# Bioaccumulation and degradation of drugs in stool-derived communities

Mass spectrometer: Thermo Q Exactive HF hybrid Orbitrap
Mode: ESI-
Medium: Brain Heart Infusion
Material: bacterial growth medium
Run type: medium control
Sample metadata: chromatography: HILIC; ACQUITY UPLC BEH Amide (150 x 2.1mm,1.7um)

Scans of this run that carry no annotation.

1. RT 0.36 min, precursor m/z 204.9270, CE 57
69.034/4% | 79.956/17% | 97.029/3%
123.008/6% | 125.024/100%

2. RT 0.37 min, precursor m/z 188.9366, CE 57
79.956/12% | 108.021/10% | 109.008/2%
109.029/100%

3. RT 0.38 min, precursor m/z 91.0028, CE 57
50.003/100% | 64.018/27% | 77.064/9%

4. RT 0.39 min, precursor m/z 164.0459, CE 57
65.744/5% | 66.009/100% | 91.029/28%
118.307/6%

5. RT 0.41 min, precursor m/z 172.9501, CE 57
79.957/15% | 93.034/100%

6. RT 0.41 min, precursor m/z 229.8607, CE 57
57.975/100% | 108.045/6% | 150.055/4%
165.916/18% | 229.861/71%

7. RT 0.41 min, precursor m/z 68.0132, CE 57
50.003/66% | 65.998/5% | 68.013/100%

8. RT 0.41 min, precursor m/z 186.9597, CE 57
79.956/26% | 80.964/5% | 107.049/100%
123.045/2%

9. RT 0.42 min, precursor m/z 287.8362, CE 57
57.975/100% | 165.916/15% | 229.834/3%
229.861/95% | 229.888/3%

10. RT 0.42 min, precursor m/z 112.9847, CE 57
68.995/100% | 112.985/4%

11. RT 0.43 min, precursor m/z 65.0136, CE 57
64.006/3% | 65.014/100%

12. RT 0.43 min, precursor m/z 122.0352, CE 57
57.975/89% | 110.853/40% | 122.033/100%

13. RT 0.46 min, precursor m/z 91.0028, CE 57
54.866/97% | 60.047/91% | 77.493/100%

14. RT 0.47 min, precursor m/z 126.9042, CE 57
65.039/1% | 83.049/1% | 126.904/100%

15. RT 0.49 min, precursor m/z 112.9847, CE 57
68.995/100% | 112.985/4%

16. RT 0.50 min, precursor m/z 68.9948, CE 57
68.995/100%

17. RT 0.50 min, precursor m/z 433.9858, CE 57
143.143/30% | 179.033/41% | 193.810/34%
258.992/100%

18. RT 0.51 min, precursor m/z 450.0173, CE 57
79.956/10% | 108.045/26% | 119.050/11%
135.045/11% | 137.061/12% | 181.050/51%
188.002/38% | 261.008/100%

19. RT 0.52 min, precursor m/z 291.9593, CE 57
68.660/9% | 75.811/11% | 79.956/52%
80.964/92% | 102.619/8% | 150.449/9%
212.002/100% | 267.561/10%

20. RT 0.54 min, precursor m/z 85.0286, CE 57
68.955/99% | 85.029/100%

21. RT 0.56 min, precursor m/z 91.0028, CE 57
56.692/91% | 61.765/89% | 84.009/100%

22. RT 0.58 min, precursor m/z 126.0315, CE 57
59.067/3% | 83.013/13% | 111.008/63%
126.031/100%

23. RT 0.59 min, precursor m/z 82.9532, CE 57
66.958/11% | 82.953/100%

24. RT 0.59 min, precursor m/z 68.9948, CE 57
50.366/3% | 64.489/3% | 64.655/3%
68.995/100%

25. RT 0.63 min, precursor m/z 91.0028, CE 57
50.757/100% | 54.453/72% | 58.238/74%
67.582/70% | 75.946/74%

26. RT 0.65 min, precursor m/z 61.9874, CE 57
61.987/100%

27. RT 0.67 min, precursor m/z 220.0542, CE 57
62.931/51% | 79.956/100% | 89.919/34%
106.917/44% | 124.012/62% | 125.020/84%
140.042/65% | 179.820/49%

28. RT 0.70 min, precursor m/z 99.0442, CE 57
87.202/24% | 99.044/100%

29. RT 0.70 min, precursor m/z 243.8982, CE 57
61.987/100% | 103.919/27% | 105.917/6%
105.924/13% | 149.912/3% | 151.915/5%
197.906/19% | 213.916/3% | 215.920/16%
243.899/33%

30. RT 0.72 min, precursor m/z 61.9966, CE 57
61.987/100%

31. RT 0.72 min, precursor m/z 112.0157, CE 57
85.887/1% | 89.941/1% | 112.016/100%

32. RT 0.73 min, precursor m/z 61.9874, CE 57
61.987/100%

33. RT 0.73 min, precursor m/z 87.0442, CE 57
69.034/12% | 71.794/4% | 82.464/5%
84.678/5% | 87.044/100%

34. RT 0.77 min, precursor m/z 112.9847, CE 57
68.995/100% | 112.985/4%

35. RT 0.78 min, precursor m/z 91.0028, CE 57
50.090/100% | 50.636/97% | 80.416/96%
84.007/97%

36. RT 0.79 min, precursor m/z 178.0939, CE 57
132.045/3% | 134.060/100% | 134.091/2%

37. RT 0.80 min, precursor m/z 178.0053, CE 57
132.045/3% | 134.060/100% | 134.089/2%

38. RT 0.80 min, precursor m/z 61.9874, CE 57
61.987/100%

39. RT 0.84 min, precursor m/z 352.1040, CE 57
103.952/7% | 134.060/19% | 178.050/100%
249.959/6%

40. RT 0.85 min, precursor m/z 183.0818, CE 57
139.058/6% | 139.092/100% | 151.054/3%
183.082/94%

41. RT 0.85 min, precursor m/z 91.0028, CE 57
57.131/100%

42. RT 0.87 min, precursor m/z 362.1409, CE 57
57.870/59% | 64.707/59% | 67.383/60%
76.384/59% | 104.931/82% | 113.935/57%
118.812/63% | 144.671/59% | 178.051/100%

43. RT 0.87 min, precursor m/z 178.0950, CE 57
132.045/2% | 134.036/2% | 134.060/100%
134.091/3%

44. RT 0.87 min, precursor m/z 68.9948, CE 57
63.006/3% | 68.995/100%

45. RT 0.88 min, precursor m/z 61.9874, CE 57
61.987/100%

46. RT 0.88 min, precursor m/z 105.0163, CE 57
55.127/93% | 71.670/77% | 85.370/100%
86.233/92%

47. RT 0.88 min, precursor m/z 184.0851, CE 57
82.995/100% | 138.055/2% | 139.059/2%
140.017/4% | 140.061/5% | 140.095/16%
184.085/17%

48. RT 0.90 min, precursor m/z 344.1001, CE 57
50.884/9% | 53.101/11% | 55.153/10%
102.717/10% | 108.019/16% | 165.041/100%
265.668/11%

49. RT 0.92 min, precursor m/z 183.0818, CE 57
109.048/5% | 136.070/2% | 139.059/11%
139.092/90% | 183.082/100%

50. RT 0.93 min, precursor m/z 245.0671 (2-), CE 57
61.268/2% | 74.024/2% | 79.956/53%
80.964/17% | 96.959/96% | 165.055/3%
245.067/100% | 393.174/8%

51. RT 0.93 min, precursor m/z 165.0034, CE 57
65.998/34% | 82.040/3% | 106.028/3%
108.019/100% | 126.030/78%

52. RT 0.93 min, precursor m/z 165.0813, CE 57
65.998/28% | 82.040/2% | 106.028/3%
108.019/100% | 126.030/81%

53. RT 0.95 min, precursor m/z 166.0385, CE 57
65.998/33% | 67.001/22% | 92.049/11%
108.019/57% | 109.016/17% | 109.023/100%
120.044/14% | 122.061/24% | 126.030/52%
127.034/90%

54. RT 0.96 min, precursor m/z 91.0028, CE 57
57.692/100%

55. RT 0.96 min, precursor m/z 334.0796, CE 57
84.011/4% | 104.940/4% | 108.019/8%
126.030/8% | 165.041/100%

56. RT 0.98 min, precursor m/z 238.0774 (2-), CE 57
79.956/8% | 96.959/100% | 238.077/62%
379.195/7%

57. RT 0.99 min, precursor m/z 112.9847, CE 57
68.995/100% | 112.985/4%

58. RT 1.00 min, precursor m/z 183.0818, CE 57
108.044/3% | 109.048/9% | 139.040/4%
139.059/18% | 139.092/91% | 183.082/100%

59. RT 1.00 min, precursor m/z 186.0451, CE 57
71.013/3% | 114.024/64% | 186.045/100%

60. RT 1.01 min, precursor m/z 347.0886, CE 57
168.029/69% | 178.050/100% | 200.920/32%
254.793/32% | 336.219/31%

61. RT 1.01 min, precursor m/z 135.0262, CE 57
115.020/100% | 135.027/2%

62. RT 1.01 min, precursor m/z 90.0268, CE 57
50.986/4% | 59.229/4% | 75.230/4%
90.027/100%

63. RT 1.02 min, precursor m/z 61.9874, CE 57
61.987/100%

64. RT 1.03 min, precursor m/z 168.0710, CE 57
66.010/19% | 67.018/100% | 68.013/16%
69.033/6% | 95.013/16% | 96.045/9%
102.989/5% | 124.040/55% | 165.918/6%

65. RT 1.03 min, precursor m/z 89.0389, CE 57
71.013/100% | 87.008/77%

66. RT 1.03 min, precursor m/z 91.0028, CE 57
55.030/82% | 58.977/100% | 60.556/73%
65.792/67% | 79.572/87% | 80.612/84%
86.774/86%

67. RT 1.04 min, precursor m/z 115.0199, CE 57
56.956/2% | 68.995/5% | 97.930/3%
115.020/100%

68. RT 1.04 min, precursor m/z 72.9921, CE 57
55.018/11% | 59.453/7% | 69.186/7%
72.992/100%

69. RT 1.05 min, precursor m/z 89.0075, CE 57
56.561/43% | 70.684/57% | 87.008/100%

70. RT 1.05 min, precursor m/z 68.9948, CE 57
61.504/2% | 68.995/100%

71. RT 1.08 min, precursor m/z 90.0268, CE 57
59.038/6% | 69.665/6% | 72.741/6%
90.027/100%

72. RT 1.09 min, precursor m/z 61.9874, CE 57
61.987/100%

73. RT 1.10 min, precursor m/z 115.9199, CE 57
59.894/6% | 77.405/7% | 94.539/8%
99.925/81% | 108.596/6% | 115.920/100%

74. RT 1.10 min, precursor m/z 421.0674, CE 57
79.956/25% | 126.101/27% | 222.991/100%
230.260/27% | 254.840/26% | 280.047/31%
327.229/27%
